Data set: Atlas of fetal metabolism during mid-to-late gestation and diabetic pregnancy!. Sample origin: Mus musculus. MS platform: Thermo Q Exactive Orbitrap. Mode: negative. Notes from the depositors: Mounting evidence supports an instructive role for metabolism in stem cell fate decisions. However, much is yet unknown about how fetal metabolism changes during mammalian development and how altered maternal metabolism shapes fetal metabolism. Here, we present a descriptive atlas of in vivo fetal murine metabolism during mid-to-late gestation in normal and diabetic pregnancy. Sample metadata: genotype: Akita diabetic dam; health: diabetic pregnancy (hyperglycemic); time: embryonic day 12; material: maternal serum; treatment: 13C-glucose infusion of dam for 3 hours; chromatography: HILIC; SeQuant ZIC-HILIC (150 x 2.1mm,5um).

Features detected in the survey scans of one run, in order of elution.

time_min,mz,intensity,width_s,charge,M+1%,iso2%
0.61,166.0641,1.2e4,14,-,-,-
0.66,182.9871,8.8e4,34,-,-,-
0.78,182.9386,4.0e4,27,-,-,-
0.78,182.9801,2.9e4,31,-,-,-
0.83,167.0520,2.0e4,27,-,-,-
0.89,182.9461,3.1e4,37,-,-,-
0.95,182.8955,8.9e4,24,-,-,-
1.06,185.0279,2.8e4,27,-,-,-
1.06,166.1106,2.4e4,27,-,-,-
1.06,94.9913,1.3e4,34,-,-,-
1.12,182.9871,9.1e4,24,-,-,-
1.18,166.0748,2.8e4,61,-,-,-
1.23,154.9455,2.3e4,68,-,-,-
1.29,165.9968,2.7e4,34,-,-,-
1.34,182.8971,1.0e5,13,-,-,-
1.49,336.3255,6.3e5,19,-,-,-
1.49,339.3248,6.0e5,31,-,-,-
1.49,283.3876,5.9e5,25,-,-,-
1.49,353.3404,4.3e5,14,-,-,-
1.49,279.3536,4.2e5,25,-,-,-
1.49,395.3874,4.1e5,14,-,-,-
1.49,226.1924,3.9e5,23,-,-,-
1.49,335.1509,3.9e5,23,-,-,-
1.49,212.1768,2.9e5,28,-,-,-
1.54,428.2059,6.2e5,17,-,-,-
1.54,546.9379,6.0e5,17,-,-,-
1.54,486.1757,5.9e5,14,-,-,-
1.54,255.2852,4.9e5,30,-,-,-
1.54,256.1255,4.6e5,14,-,-,-
1.54,121.5716,4.2e5,19,-,-,-
1.54,281.1930,4.2e5,30,-,-,-
1.54,331.2630,4.1e5,25,-,-,-
1.54,136.8211,3.2e5,25,-,-,-
1.54,295.2630,3.0e5,25,-,-,-
1.58,871.4641,6.3e5,16,-,-,-
1.58,326.2685,6.1e5,27,-,-,-
1.58,511.4709,5.8e5,11,-,-,-
1.58,312.2972,4.2e5,30,-,-,-
1.58,485.4335,3.6e5,20,-,-,-
1.58,483.2627,3.4e5,25,-,-,-
1.58,239.0582,3.2e5,17,-,-,-
1.63,357.2631,5.7e5,19,-,-,-
1.63,279.1840,5.4e5,36,-,-,-
1.63,506.4542,5.1e5,19,-,-,-
1.63,463.1634,4.9e5,22,-,-,-
1.63,249.1845,4.5e5,14,-,-,-
1.63,211.1689,4.2e5,11,-,-,-
1.63,295.2259,4.1e5,16,-,-,-
1.63,486.5734,4.1e5,28,-,-,-
1.63,279.3580,3.8e5,19,-,-,-
1.63,184.1452,3.7e5,16,-,-,-
1.63,70.8157,3.1e5,19,-,-,-
1.63,497.4184,3.1e5,28,-,-,-
1.63,198.1608,3.0e5,16,-,-,-
1.63,273.2058,2.9e5,14,-,-,-
1.67,278.3015,5.8e5,22,-,-,-
1.67,215.1637,5.8e5,19,-,-,-
1.67,204.1014,5.7e5,14,-,-,-
1.67,145.0489,5.5e5,24,-,-,-
1.67,341.2788,5.2e5,30,-,-,-
1.67,183.1373,5.2e5,14,-,-,-
1.67,341.2681,4.2e5,14,-,-,-
1.67,177.1374,3.5e5,19,-,-,-
1.67,267.1950,3.1e5,16,-,-,-
1.67,344.1520,2.8e5,22,-,-,-
1.67,252.2321,2.7e5,24,-,-,-
1.72,280.1988,6.1e5,24,-,-,-
1.72,227.2449,5.1e5,22,-,-,-
1.72,798.5396,4.4e5,14,-,-,-
1.72,281.1399,3.9e5,24,-,-,-
1.72,149.0226,3.8e5,16,-,-,-
1.72,290.2112,3.6e5,16,-,-,-
1.72,195.1375,3.3e5,16,-,-,-
1.72,139.1110,2.6e5,19,-,-,-
1.76,280.3247,5.9e5,30,-,-,-
1.76,169.1216,5.5e5,16,-,-,-
1.76,210.1484,4.9e5,22,-,-,-
1.76,500.2753,4.6e5,22,-,-,-
1.76,187.1322,4.6e5,22,-,-,-
1.76,240.1591,4.5e5,16,-,-,-
1.76,273.1695,4.2e5,22,-,-,-
1.76,330.2635,4.1e5,16,-,-,-
1.76,255.1968,4.1e5,11,-,-,-
1.76,282.6092,4.0e5,11,-,-,-
1.76,278.3727,3.9e5,30,-,-,-
1.76,165.0391,3.6e5,14,-,-,-
1.76,279.1104,3.5e5,16,-,-,-
1.76,619.2859,3.5e5,14,-,-,-
1.76,273.1332,2.3e5,11,-,-,-
1.81,349.2367,5.1e5,16,-,-,-
1.81,113.0591,4.4e5,22,-,-,-
1.81,433.2335,4.3e5,16,-,-,-
1.81,279.1223,3.0e5,14,-,-,-
1.81,208.1328,2.9e5,19,-,-,-
1.85,242.1747,6.2e5,11,-,-,-
1.85,433.1480,5.5e5,16,-,-,-
1.85,344.2423,4.7e5,16,-,-,-
1.85,198.1120,4.7e5,11,-,-,-
1.85,554.3061,4.5e5,16,-,-,-
1.85,437.2645,4.4e5,22,-,-,-
1.85,198.1484,4.4e5,11,-,-,-
1.85,476.2758,4.1e5,19,-,-,-
1.85,800.5550,4.1e5,19,-,-,-
1.85,217.0160,3.8e5,11,-,-,-
1.85,119.0484,3.3e5,16,-,-,-
1.85,159.1373,3.1e5,14,-,-,-
1.85,224.1277,3.1e5,19,-,-,-
1.85,309.2054,3.1e5,19,-,-,-
1.85,150.9466,2.7e5,14,-,-,-
1.85,259.1536,2.7e5,14,-,-,-
1.85,201.0212,2.7e5,16,-,-,-
1.85,578.3058,2.6e5,22,-,-,-
1.85,225.1119,2.4e5,14,-,-,-
1.85,602.3068,2.2e5,16,-,-,-
1.90,389.1955,5.0e5,14,-,-,-
1.90,280.1333,4.6e5,19,-,-,-
1.90,375.1796,3.2e5,11,-,-,-
1.90,255.1184,2.9e5,19,-,-,-
1.90,151.0383,2.8e5,19,-,-,-
1.90,213.1117,2.5e5,19,-,-,-
1.90,201.1480,2.3e5,19,-,-,-
1.90,143.0696,2.2e5,28,-,-,-
1.90,235.1689,1.7e5,22,-,-,-
1.94,145.1216,5.5e5,11,-,-,-
1.94,255.2725,5.4e5,11,-,-,-
1.94,253.0706,5.2e5,14,-,-,-
1.94,156.0259,5.1e5,11,-,-,-
1.94,156.1013,4.8e5,16,-,-,-
1.94,485.3873,4.2e5,20,-,-,-
1.94,324.0920,3.4e5,11,-,-,-
1.94,445.1120,3.2e5,11,-,-,-
1.94,173.1166,2.9e5,16,-,-,-
1.94,229.1431,2.1e5,17,-,-,-
1.94,278.2945,1.9e5,14,-,-,-
1.94,197.0076,1.7e5,11,-,-,-
1.94,182.9352,1.4e5,65,-,-,-
1.99,347.2210,6.0e5,8,-,-,-
1.99,365.2313,5.6e5,8,-,-,-
1.99,157.0852,5.5e5,11,-,-,-
1.99,281.1743,5.3e5,16,-,-,-
1.99,377.1952,5.2e5,8,-,-,-
1.99,311.0757,4.9e5,11,-,-,-
1.99,169.0853,3.9e5,22,-,-,-
1.99,145.0853,3.7e5,8,-,-,-
1.99,187.0959,3.4e5,17,-,-,-
1.99,199.0961,3.3e5,8,-,-,-
1.99,185.0803,3.3e5,19,-,-,-
1.99,211.0959,2.8e5,19,-,-,-
1.99,201.1116,2.5e5,34,-,-,-
1.99,175.0959,2.3e5,8,-,-,-
1.99,267.1227,2.2e5,17,-,-,-
1.99,154.0857,2.0e5,8,-,-,-
1.99,205.1066,1.8e5,14,-,-,-
1.99,821.5644,1.6e5,17,-,-,-
2.04,283.1176,5.8e5,11,-,-,-
2.04,378.2396,5.8e5,11,-,-,-
2.04,170.0806,4.9e5,8,-,-,-
2.04,255.1589,4.6e5,22,-,-,-
2.04,214.1434,4.3e5,14,-,-,-
2.04,202.1068,2.9e5,8,-,-,-
2.04,215.0004,2.7e5,14,-,-,-
2.08,280.2975,1.4e5,14,-,-,-
2.08,671.4165,1.0e5,11,-,-,-
2.08,182.9540,9.4e4,20,-,-,-
2.13,203.0004,2.6e5,14,-,-,-
2.13,137.0227,1.7e5,20,-,-,-
2.13,144.0438,1.5e5,14,-,-,-
2.13,245.0378,1.0e5,17,-,-,-
2.18,190.0527,5.1e5,48,-,-,-
2.18,93.0326,3.7e5,17,-,-,-
2.18,173.9892,3.0e5,17,-,-,-
2.18,156.0649,2.0e5,48,-,-,-
2.18,249.0867,1.8e5,51,-,-,-
2.18,165.0541,1.7e5,38,-,-,-
2.18,79.9553,1.5e5,21,-,-,-
2.18,161.1167,1.3e5,29,-,-,-
2.18,215.1387,8.7e4,23,-,-,-
2.23,91.0204,3.9e5,27,-,-,-
2.23,353.0084,3.8e5,15,-,-,-
2.23,172.9641,3.2e5,17,-,-,-
2.23,172.9824,2.4e5,18,-,-,-
2.23,172.9290,2.2e5,15,-,-,-
2.23,173.0060,1.5e5,12,-,-,-
2.23,133.0044,8.7e4,15,-,-,-
2.23,214.9867,7.6e4,18,-,-,-
2.23,246.1334,5.2e4,48,-,-,-
2.23,73.9232,5.1e4,15,-,-,-
2.27,243.0219,2.6e5,21,-,-,-
2.27,206.0208,2.4e5,24,-,-,-
2.27,103.0748,1.8e5,30,-,-,-
2.27,171.1122,1.4e5,27,-,-,-
2.27,182.8972,1.0e5,60,-,-,-
2.27,152.0336,6.8e4,283,-,-,-
2.27,244.9632,6.5e4,286,-,-,-
2.27,171.0548,5.9e4,36,-,-,-
2.27,146.0230,5.4e4,271,-,-,-
2.27,187.0595,5.0e4,54,-,-,-
2.32,206.1381,1.9e5,39,-,-,-
2.32,139.0053,5.8e4,42,-,-,-
2.32,255.3411,4.8e4,33,-,-,-
2.32,419.1234,3.8e4,42,-,-,-
2.32,673.4034,3.8e4,36,-,-,-
2.37,173.9853,1.5e5,21,-,-,-
2.37,200.0371,1.2e5,39,-,-,-
2.37,337.2006,4.9e4,33,-,-,-
2.37,418.1203,4.2e4,49,-,-,-
2.42,98.0231,7.2e4,74,-,-,-
2.42,116.0700,6.1e4,33,-,-,-
2.42,184.9316,4.4e4,139,-,-,-
2.47,121.0278,5.6e5,45,-,-,-
2.47,245.0918,4.5e5,45,1,13,-
2.47,105.9877,7.9e4,12,-,-,-
2.47,280.1412,6.8e4,27,-,-,-
2.47,191.0558,3.8e4,36,-,-,-
2.47,89.0591,3.8e4,27,-,-,-
2.52,99.0435,3.5e5,39,-,-,-
2.52,241.0816,2.0e5,33,-,-,-
2.52,138.0179,1.1e5,144,-,-,-
2.52,99.0071,9.9e4,43,-,-,-
2.52,247.0267,5.0e4,24,-,-,-
2.58,125.0339,6.1e5,36,1,7,-
2.58,121.0390,4.9e5,24,1,7,-
2.58,217.0161,2.0e5,27,-,-,-
2.58,98.9541,1.5e5,15,-,-,-
2.58,183.0646,6.6e4,21,-,-,-
2.58,337.0370,5.3e4,27,-,-,-
2.58,277.0584,3.1e4,12,-,-,-
2.62,191.0908,3.3e4,43,-,-,-
2.62,321.1452,3.2e4,30,-,-,-
2.62,242.0116,2.5e4,21,-,-,-
2.67,146.0263,4.8e5,43,-,-,-
2.67,188.0700,4.5e5,37,1,13,-
2.67,242.9815,2.6e5,43,-,-,-
2.67,727.3694,1.2e5,30,1,37,-
2.67,182.9710,9.1e4,244,-,-,-
2.67,131.0332,7.3e4,46,-,-,-
2.67,277.1069,4.2e4,21,-,-,-
2.67,304.0770,2.8e4,24,-,-,-
2.72,151.0495,5.3e5,30,1,8,-
2.72,176.0370,3.4e5,43,-,-,-
2.72,144.0648,2.7e5,52,-,-,-
2.72,417.1172,1.2e5,57,-,-,-
2.72,160.0420,9.2e4,42,-,-,-
2.72,672.3995,8.6e4,45,-,-,-
2.72,173.0438,5.0e4,72,-,-,-
2.72,295.0808,5.0e4,49,-,-,-
2.72,174.0214,4.7e4,37,-,-,-
2.72,637.3381,4.6e4,18,-,-,-
2.72,167.0458,3.7e4,53,-,-,-
2.72,249.1482,2.9e4,243,-,-,-
2.72,219.0860,2.6e4,79,-,-,-
2.72,126.0669,2.1e4,15,-,-,-
2.77,263.0582,1.7e5,46,1,13,-
2.77,361.0442,1.6e5,55,-,-,-
2.77,186.0755,7.4e4,58,-,-,-
2.77,125.0227,3.4e4,43,-,-,-
2.77,174.1118,2.8e4,31,-,-,-
2.77,244.1622,2.7e4,18,-,-,-
2.77,87.0347,2.4e4,31,-,-,-
2.82,124.9743,5.6e4,25,-,-,-
2.82,305.0086,5.4e4,18,-,-,-
2.82,182.9734,3.7e4,104,-,-,-
2.82,135.9433,3.3e4,243,-,-,-
2.82,273.0286,3.3e4,43,-,-,-
2.82,164.9823,2.7e4,31,-,-,-
2.82,152.9845,2.3e4,15,-,-,-
2.82,168.0286,1.9e4,38,-,-,-
2.87,202.0494,5.5e5,31,1,12,-
2.87,142.0492,4.4e5,43,-,-,-
2.87,367.0797,1.6e5,18,-,-,-
2.87,96.9584,1.3e5,25,-,-,-
2.87,231.0760,1.2e5,43,-,-,-
2.87,138.0543,5.7e4,50,-,-,-
2.87,114.0669,5.5e4,74,-,-,-
2.87,144.0107,4.7e4,40,-,-,-
2.87,336.0778,4.6e4,22,-,-,-
2.87,208.0938,4.6e4,40,-,-,-
2.87,182.9463,3.4e4,60,-,-,-
2.87,182.9795,3.2e4,70,-,-,-
2.87,125.9892,3.2e4,19,-,-,-
2.87,269.0782,2.8e4,74,-,-,-
2.87,134.0455,2.7e4,89,-,-,-
2.87,229.1179,2.6e4,43,-,-,-
2.87,87.0524,2.2e4,18,-,-,-
2.92,188.0007,2.5e5,22,-,-,-
2.92,188.0912,1.3e5,102,-,-,-
2.92,137.0339,7.9e4,44,-,-,-
2.92,127.0383,7.8e4,47,-,-,-
2.92,177.0211,6.6e4,31,-,-,-
2.92,113.0339,4.6e4,31,-,-,-
2.92,180.0321,3.8e4,34,-,-,-
2.92,100.0209,3.6e4,44,-,-,-
2.92,283.0810,3.4e4,51,-,-,-
2.92,232.1176,3.2e4,54,-,-,-
2.92,255.0872,3.0e4,51,-,-,-
2.92,151.0054,3.0e4,42,-,-,-
2.92,191.0808,2.9e4,44,-,-,-
2.92,194.0441,2.8e4,19,-,-,-
2.92,275.0483,2.3e4,12,-,-,-
2.92,253.0849,2.2e4,74,-,-,-
2.98,85.0278,4.8e5,41,1,4,-
2.98,199.0595,2.4e5,19,-,-,-
2.98,119.0696,2.1e5,31,-,-,-
2.98,155.0696,1.9e5,19,-,-,-
2.98,154.0617,1.2e5,16,-,-,-
2.98,182.9907,1.1e5,66,-,-,-
2.98,211.0360,7.1e4,47,-,-,-
2.98,186.0544,5.2e4,44,-,-,-
2.98,153.0305,3.8e4,48,-,-,-
2.98,169.0160,3.8e4,28,-,-,-
2.98,124.9527,3.5e4,19,-,-,-
2.98,152.0446,3.3e4,38,-,-,-
2.98,271.1538,3.2e4,50,-,-,-
2.98,161.0803,3.2e4,49,-,-,-
2.98,210.0427,3.1e4,32,-,-,-
3.03,353.0642,1.6e5,25,1,20,-
3.03,182.9369,1.0e5,22,-,-,-
3.03,184.9663,5.5e4,33,-,-,-
3.03,713.3538,3.0e4,32,-,-,-
3.03,162.0213,3.0e4,51,-,-,-
3.03,284.0876,2.9e4,28,-,-,-
3.03,143.0526,2.9e4,37,-,-,-
3.03,459.0916,2.5e4,16,-,-,-
3.03,83.0486,2.0e4,22,-,-,-
3.08,227.0658,1.2e5,35,1,17,-
3.08,445.0761,8.3e4,29,-,-,-
3.08,298.9551,6.3e4,41,-,-,-
3.08,112.0216,6.0e4,39,-,-,-
3.08,151.0147,5.4e4,52,-,-,-
3.08,290.0617,3.0e4,32,-,-,-
3.08,359.0283,2.0e4,45,-,-,-
3.08,135.9857,1.7e4,16,-,-,-
3.13,133.9900,3.9e5,29,-,-,-
3.13,233.0111,9.3e4,38,-,-,-
3.13,116.9578,5.0e4,267,-,-,-
3.13,203.9956,4.2e4,26,-,-,-
3.13,197.9616,3.7e4,26,-,-,-
3.13,238.9844,2.9e4,36,-,-,-
3.13,447.0717,2.9e4,22,-,-,-
3.13,266.0094,1.6e4,16,-,-,-
3.13,116.0781,1.5e4,22,-,-,-
3.18,184.9663,5.5e4,19,-,-,-
3.18,203.0005,5.0e4,26,-,-,-
3.18,428.0893,2.7e4,29,-,-,-
3.18,145.0124,2.3e4,32,-,-,-
3.18,432.1387,2.3e4,16,-,-,-
3.18,134.0644,1.3e4,26,-,-,-
3.24,227.9957,1.6e5,29,1,9,-
3.24,103.0492,1.1e5,32,-,-,-
3.24,226.0470,7.6e4,36,-,-,-
3.24,415.1522,4.8e4,29,-,-,-
3.24,220.9348,3.2e4,118,-,-,-
3.24,190.0491,3.1e4,45,-,-,-
3.24,158.0594,2.9e4,29,-,-,-
3.24,320.9758,2.5e4,36,-,-,-
3.24,140.9764,1.9e4,77,-,-,-
3.24,353.1953,1.8e4,29,-,-,-
3.24,290.0278,1.8e4,45,-,-,-
3.24,83.0122,1.5e4,16,-,-,-
3.29,298.9120,4.1e4,77,-,-,-
3.29,172.0598,3.2e4,106,-,-,-
3.29,188.9377,2.8e4,112,-,-,-
3.29,208.9739,2.4e4,74,-,-,-
3.29,378.0300,2.4e4,23,-,-,-
3.29,266.0398,2.3e4,13,-,-,-
3.29,204.1424,2.2e4,23,-,-,-
3.29,114.0180,1.9e4,26,-,-,-
3.29,252.0863,1.8e4,29,-,-,-
3.29,74.9922,1.6e4,71,-,-,-
3.29,100.0387,1.5e4,36,-,-,-
3.29,261.1482,1.5e4,22,-,-,-
3.29,137.0227,1.4e4,26,-,-,-
3.34,222.0756,2.6e5,48,1,11,-
3.34,390.9671,1.1e5,42,1,15,45
3.34,115.0019,7.4e4,46,-,-,-
3.34,136.9896,6.3e4,33,-,-,-
3.34,204.0329,2.8e4,36,-,-,-
3.34,279.9942,2.2e4,23,-,-,-
3.34,272.0173,1.5e4,19,-,-,-
3.34,204.9116,1.5e4,29,-,-,-
3.40,215.1022,6.2e4,55,-,-,-
3.40,181.0851,2.4e4,49,-,-,-
3.40,436.1119,2.2e4,29,-,-,-
3.40,208.0269,2.1e4,26,-,-,-
3.40,468.9433,1.8e4,17,-,-,-
3.46,179.0333,4.6e5,33,1,9,-
3.46,440.0745,1.2e5,17,1,26,-
3.46,211.9668,9.2e4,23,-,-,-
3.46,207.0859,6.7e4,39,1,24,-
3.46,107.0485,5.0e4,46,-,-,-
3.46,182.9956,4.0e4,20,-,-,-
3.46,185.0261,3.5e4,95,-,-,-
3.46,212.0420,2.9e4,20,-,-,-
3.46,182.0442,2.8e4,36,-,-,-
3.46,195.0317,2.7e4,36,-,-,-
3.46,212.0214,2.0e4,16,-,-,-
3.46,398.9529,1.6e4,29,-,-,-
3.46,194.9383,1.6e4,30,-,-,-
3.46,138.9398,1.5e4,42,-,-,-
3.46,257.0765,1.5e4,26,-,-,-
